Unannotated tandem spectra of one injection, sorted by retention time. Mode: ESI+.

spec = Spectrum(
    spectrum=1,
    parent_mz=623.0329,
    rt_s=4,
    x=np.array([415.9677, 478.0008, 540.0081, 623.0357]),
    rel_int=np.array([26, 28, 62, 100])
)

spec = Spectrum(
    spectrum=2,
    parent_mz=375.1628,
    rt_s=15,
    x=np.array([81.0478, 83.0260, 84.0267, 84.0577, 98.0693, 113.0279, 115.0440, 116.0391, 116.0746, 117.0791, 127.0422, 134.9652, 156.0946, 158.0746, 159.0789, 169.9396, 174.1000, 185.9094, 186.0978, 187.0957, 191.0278, 201.0691, 209.0323, 225.9852, 229.9198, 260.1319, 296.1336, 300.1407]),
    rel_int=np.array([3, 38, 7, 4, 13, 13, 7, 25, 59, 4, 4, 3, 7, 100, 7, 7, 3, 5, 8, 4, 5, 4, 3, 6, 5, 3, 4, 7])
)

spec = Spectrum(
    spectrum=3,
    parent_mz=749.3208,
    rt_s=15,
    x=np.array([83.0257, 116.0752, 158.0751, 398.1825, 434.1920, 573.2639, 574.2610, 591.2665, 592.2688, 593.2710, 689.0295, 749.3206]),
    rel_int=np.array([4, 14, 27, 5, 3, 16, 8, 100, 30, 9, 4, 74])
)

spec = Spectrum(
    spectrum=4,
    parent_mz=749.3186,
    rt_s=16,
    x=np.array([83.0254, 115.0440, 116.0747, 158.0747, 159.0782, 434.1950, 573.2585, 574.2646, 591.2652, 592.2678, 593.2693, 749.3175]),
    rel_int=np.array([5, 3, 14, 41, 3, 5, 20, 7, 100, 34, 9, 73])
)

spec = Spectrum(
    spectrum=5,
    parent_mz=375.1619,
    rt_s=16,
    x=np.array([83.0247, 98.0673, 113.0262, 115.0433, 116.0391, 116.0746, 117.0771, 134.9704, 158.0750, 159.0766, 169.9417, 176.0201, 185.9066, 186.0982, 191.0236, 217.0715, 220.0106, 358.1681]),
    rel_int=np.array([23, 6, 5, 4, 12, 43, 4, 4, 100, 9, 4, 4, 4, 9, 8, 4, 5, 4])
)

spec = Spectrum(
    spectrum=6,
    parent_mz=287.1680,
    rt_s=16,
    x=np.array([100.0478, 101.0489, 112.0576, 112.0808, 171.1038, 172.1097]),
    rel_int=np.array([100, 13, 4, 10, 22, 4])
)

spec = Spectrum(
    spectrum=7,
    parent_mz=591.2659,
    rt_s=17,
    x=np.array([98.0694, 112.8625, 116.0377, 116.0748, 120.0483, 134.9654, 158.0745, 159.0761, 165.9396, 166.9062, 169.9377, 176.0198, 185.9064, 186.0975, 191.0235, 201.8766, 207.0000, 220.0092, 225.9623, 235.9773, 273.0451, 398.1858, 399.1920, 434.1991, 435.1974, 573.2585, 574.2705, 591.2640]),
    rel_int=np.array([9, 3, 14, 40, 3, 4, 100, 6, 4, 3, 3, 6, 4, 5, 5, 4, 3, 6, 3, 3, 5, 10, 3, 9, 4, 17, 5, 96])
)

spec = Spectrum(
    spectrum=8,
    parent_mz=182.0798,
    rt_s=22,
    x=np.array([91.0521, 92.0544, 94.0376, 95.0473, 107.0474, 108.0509, 117.0564, 118.0665, 119.0471, 136.0746]),
    rel_int=np.array([100, 14, 9, 25, 43, 9, 6, 5, 24, 7])
)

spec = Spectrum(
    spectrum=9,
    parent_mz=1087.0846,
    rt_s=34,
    x=np.array([166.0873, 922.0066, 923.0117, 924.0326]),
    rel_int=np.array([18, 100, 26, 4])
)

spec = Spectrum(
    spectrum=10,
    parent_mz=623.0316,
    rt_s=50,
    x=np.array([413.9750, 475.9977, 540.0073, 623.0312]),
    rel_int=np.array([25, 25, 60, 100])
)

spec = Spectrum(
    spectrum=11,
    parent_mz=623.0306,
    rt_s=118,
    x=np.array([145.9955, 228.9741, 241.9382, 265.9490, 268.9860, 331.9919, 332.9743, 333.9379, 362.9940, 364.0611, 393.9741, 395.9565, 414.9454, 455.9936, 456.9985, 477.9890, 478.9767, 479.0161, 486.9179, 496.0305, 504.0992, 539.9381, 540.0025, 541.0103, 560.0219, 564.8004, 567.8140, 602.0256]),
    rel_int=np.array([17, 22, 17, 16, 14, 16, 18, 17, 15, 14, 24, 30, 18, 17, 23, 85, 15, 23, 16, 14, 21, 17, 100, 18, 15, 17, 14, 15])
)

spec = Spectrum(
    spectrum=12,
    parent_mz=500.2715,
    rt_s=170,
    x=np.array([129.1004, 148.0611, 157.0806, 169.0932, 186.0844, 201.1210, 203.1066, 215.1373, 223.1035, 229.1153, 229.1530, 230.1112, 240.1324, 241.1367, 243.1337, 244.0889, 260.2008, 261.1441, 299.1717, 314.1322, 342.1698, 351.1669, 369.1747, 387.1888, 489.2579, 497.2047, 498.2795, 500.2748]),
    rel_int=np.array([18, 7, 7, 7, 7, 13, 7, 12, 8, 8, 15, 11, 32, 16, 33, 10, 8, 8, 10, 11, 12, 23, 46, 8, 8, 8, 11, 100])
)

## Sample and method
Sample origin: Homo sapiens
MS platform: maXis
Material: sputum
Method: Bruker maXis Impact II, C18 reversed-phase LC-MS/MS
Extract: ethyl acetate and methanol
Clinical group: cystic fibrosis
Title: Longitudinal CF Sputum Samples
Keywords: Cystic Fibrosis
Repository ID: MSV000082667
